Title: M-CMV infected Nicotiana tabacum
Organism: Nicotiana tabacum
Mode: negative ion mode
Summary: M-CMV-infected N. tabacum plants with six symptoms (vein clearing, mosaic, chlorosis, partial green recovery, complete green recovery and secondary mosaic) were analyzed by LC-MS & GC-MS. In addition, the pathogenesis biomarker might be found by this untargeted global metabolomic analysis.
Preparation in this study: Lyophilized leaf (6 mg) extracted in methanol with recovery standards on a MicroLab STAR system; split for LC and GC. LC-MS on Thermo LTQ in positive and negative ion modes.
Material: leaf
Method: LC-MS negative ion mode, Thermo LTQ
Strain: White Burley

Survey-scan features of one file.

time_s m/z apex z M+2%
324 699.6 5.4e3 - -
324 376.2 3.7e3 - -
324 497.5 2.3e3 - -
324 377.2 2.0e3 - -
324 631.6 1.6e3 - -
325 683.6 7.4e3 - -
325 755.5 6.6e3 1 -
325 725.6 5.5e3 1 -
325 675.0 5.2e3 - -
325 685.5 3.0e3 - -
325 983.3 2.1e3 - -
325 478.7 1.9e3 - -
325 666.6 1.7e3 - -
325 462.4 1.6e3 - -
325 554.7 6.0e3 - -
325 723.5 5.0e3 1 -
325 351.3 4.5e3 - -
325 709.4 3.6e3 - -
325 504.6 3.6e3 - -
325 727.7 3.2e3 - -
325 785.6 3.2e3 - -
325 414.9 3.0e3 - -
325 455.4 2.8e3 - -
325 363.4 1.5e3 - -
325 629.6 1.2e3 - -
326 520.5 6.0e3 - -
326 315.3 3.8e3 - -
326 729.7 3.6e3 - -
326 472.6 3.3e3 - -
326 940.7 1.9e3 - -
326 705.3 1.6e3 - -
326 563.6 1.5e3 - -
326 547.6 1.5e3 - -
326 197.2 1.4e3 - -
326 409.2 7.5e3 1 -
326 286.4 5.1e3 - -
326 265.3 4.9e3 - -
326 795.8 4.7e3 1 -
326 667.6 3.6e3 - -
326 728.8 3.5e3 - -
326 335.4 3.1e3 - -
326 973.4 2.9e3 1 -
326 807.6 2.4e3 - -
326 978.6 1.7e3 - -
326 471.2 1.4e3 - -
326 120.2 1.4e3 - -
326 782.7 1.4e3 - -
326 663.2 6.3e3 1 -
326 360.5 4.6e3 - -
326 650.9 3.8e3 - -
326 743.6 3.3e3 - -
326 764.7 2.8e3 - -
326 349.2 2.5e3 - -
326 170.2 2.1e3 - -
326 943.4 1.3e3 - -
327 674.5 4.7e3 - -
327 624.0 2.6e3 - -
327 493.5 2.1e3 - -
327 538.6 1.4e3 - -
327 400.6 6.7e3 - -
327 511.4 4.2e3 1 -
327 464.5 4.1e3 - -
327 810.9 2.8e3 - -
327 282.4 2.6e3 - -
327 141.1 2.3e3 - -
328 307.3 5.1e3 - -
328 814.7 3.8e3 - -
328 564.6 2.4e3 - -
328 384.3 2.2e3 - -
328 617.5 1.9e3 - -
328 969.6 1.9e3 - -
328 550.7 1.8e3 - -
328 618.7 1.4e3 - -
328 824.6 1.4e3 - -
328 262.3 6.6e3 - -
328 958.4 4.3e3 1 -
328 942.7 3.2e3 - -
328 263.3 3.1e3 - -
328 708.8 2.8e3 - -
328 746.9 2.3e3 - -
328 449.6 1.6e3 - -
329 867.3 4.3e3 - -
329 673.7 3.1e3 - -
329 465.4 2.5e3 - -
329 534.9 1.8e3 - -
329 461.3 1.7e3 - -
329 369.4 5.5e3 - -
329 697.6 4.9e3 - -
329 357.3 4.4e3 - -
329 778.5 3.9e3 - -
329 901.6 3.3e3 - -
329 983.5 3.2e3 - -
329 826.5 2.6e3 - -
329 926.7 2.5e3 - -
329 787.6 2.5e3 - -
329 463.4 2.3e3 - -
329 250.3 2.0e3 - -
329 132.0 1.8e3 - -
329 370.6 6.2e3 - -
329 499.4 5.7e3 - -
329 783.6 5.2e3 - -
329 735.7 4.0e3 - -
329 88.1 3.9e3 - -
329 823.7 3.7e3 - -
329 707.5 3.0e3 - -
329 771.5 2.5e3 - -
329 927.6 2.4e3 - -
329 651.7 2.0e3 - -
329 995.4 2.0e3 - -
329 664.5 2.0e3 - -
329 780.6 1.9e3 - -
329 426.7 1.9e3 - -
329 503.5 1.6e3 - -
329 416.6 1.5e3 - -
330 784.6 5.2e3 1 -
330 513.4 4.1e3 - -
330 427.2 3.8e3 - -
330 922.6 3.8e3 - -
330 249.3 3.8e3 - -
330 625.1 3.4e3 - -
330 889.6 3.4e3 - -
330 685.6 3.2e3 1 -
330 399.4 2.8e3 - -
330 900.7 2.8e3 - -
330 788.7 2.5e3 - -
330 388.3 2.2e3 - -
330 424.5 2.1e3 - -
330 90.2 1.9e3 - -
330 811.7 1.8e3 - -
330 883.7 1.7e3 - -
330 197.2 1.6e3 - -
330 452.6 1.5e3 - -
330 985.6 1.2e3 - -
330 396.5 5.6e3 - -
330 613.5 4.6e3 - -
330 747.8 4.0e3 - -
330 838.5 3.8e3 1 -
330 923.6 3.8e3 - -
330 625.5 2.8e3 - -
330 631.0 1.4e3 - -
330 142.1 1.1e3 - -
331 920.7 6.6e3 1 -
331 837.5 4.2e3 - -
331 342.6 3.9e3 - -
331 809.6 2.4e3 - -
331 515.5 2.2e3 - -
331 736.7 1.7e3 - -
331 371.4 5.5e3 - -
331 667.0 3.0e3 - -
331 816.7 2.2e3 - -
331 479.5 1.4e3 - -
332 821.6 5.3e3 - -
332 792.9 5.0e3 - -
332 673.2 4.7e3 - -
332 471.5 4.7e3 - -
332 779.6 4.2e3 - -
332 487.4 3.9e3 - -
332 497.5 3.9e3 - -
332 781.6 2.9e3 - -
332 951.5 2.9e3 - -
332 687.7 2.4e3 - -
332 932.0 2.3e3 - -
332 755.5 2.0e3 - -
332 668.9 1.8e3 - -
332 421.5 1.7e3 - -
332 310.7 1.6e3 - -
332 706.7 1.5e3 - -
332 693.5 6.9e3 1 -
332 752.4 6.8e3 - -
332 496.5 5.9e3 - -
332 395.1 5.5e3 - -
332 956.9 4.7e3 - -
332 688.3 3.7e3 - -
332 890.3 3.7e3 - -
332 383.3 3.6e3 1 -
332 358.6 3.4e3 - -
332 328.5 3.3e3 - -
332 355.3 2.7e3 - -
332 593.4 2.6e3 - -
332 633.6 2.5e3 - -
332 182.2 2.5e3 - -
332 955.6 2.1e3 - -
332 959.4 1.8e3 - -
332 547.7 1.8e3 - -
332 80.9 1.4e3 - -
332 317.3 6.6e3 - -
332 765.6 6.1e3 1 -
332 612.2 4.8e3 - -
332 859.7 4.1e3 - -
332 657.0 4.1e3 1 -
332 419.6 3.6e3 - -
332 641.6 3.0e3 - -
332 361.5 3.0e3 - -
332 349.4 2.9e3 - -
332 160.3 2.7e3 - -
332 437.5 2.3e3 - -
332 880.7 2.2e3 - -
332 599.4 1.9e3 - -
332 961.6 1.6e3 - -
332 209.2 1.4e3 - -
333 505.5 7.2e3 - -
333 902.7 6.3e3 - -
333 329.4 5.9e3 - -
333 731.8 3.7e3 - -
333 754.5 3.5e3 - -
333 721.6 3.3e3 - -
333 478.6 3.1e3 - -
333 436.5 3.1e3 - -
333 892.9 3.1e3 1 -
333 581.6 3.0e3 - -
333 814.4 2.7e3 - -
333 432.6 2.7e3 - -
333 695.2 2.5e3 - -
333 312.5 1.9e3 - -
333 731.1 1.9e3 - -
333 188.2 1.6e3 - -
333 126.1 1.4e3 - -
333 413.4 1.4e3 - -
333 889.3 7.1e3 - -
333 860.7 6.6e3 - -
333 632.9 4.4e3 - -
333 109.0 4.1e3 - -
333 493.2 3.5e3 - -
333 912.8 3.2e3 - -
333 589.5 2.8e3 - -
334 523.5 7.0e3 1 -
334 734.7 4.4e3 - -
334 577.8 4.2e3 - -
334 383.6 4.0e3 - -
334 689.9 2.9e3 - -
334 733.8 2.8e3 - -
334 865.6 2.8e3 - -
334 615.6 2.6e3 - -
334 449.6 2.4e3 - -
334 603.3 1.7e3 - -
334 655.2 1.5e3 - -
334 250.4 1.4e3 - -
334 744.8 1.4e3 - -
334 554.6 1.0e3 - -
334 392.5 7.4e3 - -
334 940.7 5.9e3 - -
334 597.6 5.1e3 - -
334 727.7 4.3e3 - -
334 639.5 4.1e3 - -
334 742.7 3.5e3 - -
334 362.5 3.4e3 - -
334 464.9 2.9e3 - -
334 899.4 2.1e3 - -
334 978.4 1.6e3 - -
334 942.5 7.2e3 1 -
334 847.4 6.8e3 - -
334 703.7 2.7e3 - -
334 608.9 2.4e3 - -
334 680.7 1.8e3 - -
335 797.6 5.1e3 - -
335 814.9 5.0e3 - -
335 820.8 4.2e3 - -
335 425.4 3.9e3 - -
335 816.5 3.5e3 - -
335 921.8 2.9e3 - -
335 658.9 2.1e3 - -
335 696.5 2.1e3 - -
335 767.7 2.0e3 - -
335 851.9 1.3e3 - -
335 701.7 3.5e3 - -
335 902.4 2.8e3 - -
335 795.0 1.9e3 - -
335 197.2 1.7e3 - -
336 983.3 3.7e3 - -
336 471.5 3.0e3 - -
336 479.6 2.2e3 - -
336 765.0 1.0e3 - -
336 352.4 6.5e3 - -
336 757.5 4.2e3 - -
336 655.7 1.4e3 - -
337 507.9 3.7e3 - -
337 750.5 3.3e3 - -
337 627.3 3.2e3 - -
337 465.7 2.6e3 - -
337 365.4 2.0e3 - -
337 326.5 1.9e3 - -
337 132.0 1.6e3 - -
337 863.6 5.8e3 1 -
337 886.3 5.3e3 - -
337 489.3 5.4e3 - -
337 313.5 3.4e3 - -
337 587.5 2.2e3 - -
337 141.1 2.1e3 - -
337 626.8 1.8e3 - -
337 212.3 1.2e3 - -
338 869.6 4.9e3 1 -
338 682.9 3.1e3 - -
338 723.0 2.9e3 - -
338 94.0 2.6e3 - -
338 837.5 1.3e3 - -
338 852.9 9.7e2 - -
338 720.8 4.7e3 - -
338 443.4 4.3e3 - -
338 394.1 3.8e3 - -
338 737.6 3.5e3 - -
338 690.8 3.3e3 - -
338 794.5 2.9e3 - -
338 664.8 2.8e3 - -
338 641.6 2.7e3 - -
338 111.0 2.3e3 - -
338 482.6 2.1e3 - -
338 439.4 1.9e3 - -
338 850.8 1.9e3 1 -
339 953.4 6.4e3 1 -
339 263.3 6.3e3 - -
339 341.5 6.2e3 - -
339 693.5 2.6e3 - -
339 370.7 2.5e3 - -
339 702.8 2.4e3 - -
339 726.2 2.3e3 - -
339 695.4 2.0e3 - -
339 694.4 2.0e3 - -
339 549.4 1.8e3 - -
339 780.6 1.7e3 - -
339 658.2 1.3e3 - -
339 881.6 1.3e3 - -
339 392.4 7.3e3 - -
339 448.6 6.6e3 - -
339 955.8 4.1e3 - -
339 537.5 4.1e3 - -
339 635.9 3.5e3 - -
339 817.7 3.2e3 - -
339 730.9 3.2e3 - -
339 463.7 3.0e3 - -
339 226.3 2.7e3 - -
339 675.6 2.6e3 - -
339 685.3 2.5e3 - -
339 844.9 2.4e3 - -
339 215.2 2.0e3 - -
339 931.6 1.9e3 - -
339 898.4 1.8e3 - -
339 643.7 1.1e3 - -
340 923.3 7.3e3 1 -
340 363.4 6.1e3 - -
340 615.5 4.2e3 - -
340 617.6 3.8e3 - -
340 758.7 3.8e3 - -
340 563.6 3.5e3 1 -
340 471.5 3.4e3 - -
340 520.6 2.5e3 - -
340 856.6 2.4e3 - -
340 170.2 2.0e3 - -
340 377.4 1.7e3 - -
340 623.8 1.6e3 - -
340 210.2 1.1e3 - -
340 291.3 4.7e3 - -
340 175.1 2.9e3 - -
340 796.7 2.6e3 1 -
340 891.3 2.6e3 - -
340 353.0 2.6e3 - -
340 139.1 1.8e3 - -
340 182.2 1.7e3 - -
340 393.2 5.2e3 - -
340 847.1 4.9e3 - -
340 379.0 4.3e3 - -
340 822.9 3.3e3 - -
340 689.5 3.2e3 - -
340 132.2 2.9e3 - -
340 555.7 2.4e3 - -
340 657.7 1.9e3 - -
340 809.0 1.9e3 - -
340 193.2 1.1e3 - -
341 307.4 7.0e3 - -
341 410.4 6.3e3 - -
341 676.8 4.1e3 - -
341 420.5 3.6e3 - -
341 90.1 2.4e3 - -
341 388.5 1.9e3 - -
341 120.1 1.5e3 - -
341 427.5 1.3e3 - -
341 776.7 5.9e3 - -
341 955.4 3.7e3 1 -
341 822.6 3.1e3 - -
341 665.1 2.3e3 - -
341 706.9 2.3e3 - -
341 807.5 2.2e3 - -
341 700.7 2.2e3 - -
341 680.5 1.5e3 - -
342 397.1 6.7e3 - -
342 583.5 6.4e3 - -
342 464.6 5.1e3 - -
342 372.9 5.0e3 - -
342 674.8 4.6e3 1 -
342 666.5 4.3e3 - -
342 554.7 3.9e3 - -
342 144.2 2.7e3 - -
342 945.5 2.4e3 - -
342 935.5 2.1e3 - -
342 508.8 1.3e3 - -
342 820.8 4.4e3 - -
342 724.5 4.0e3 - -
342 918.6 1.7e3 - -
342 265.3 1.6e3 - -
342 541.6 1.5e3 - -
343 936.6 7.4e3 - -
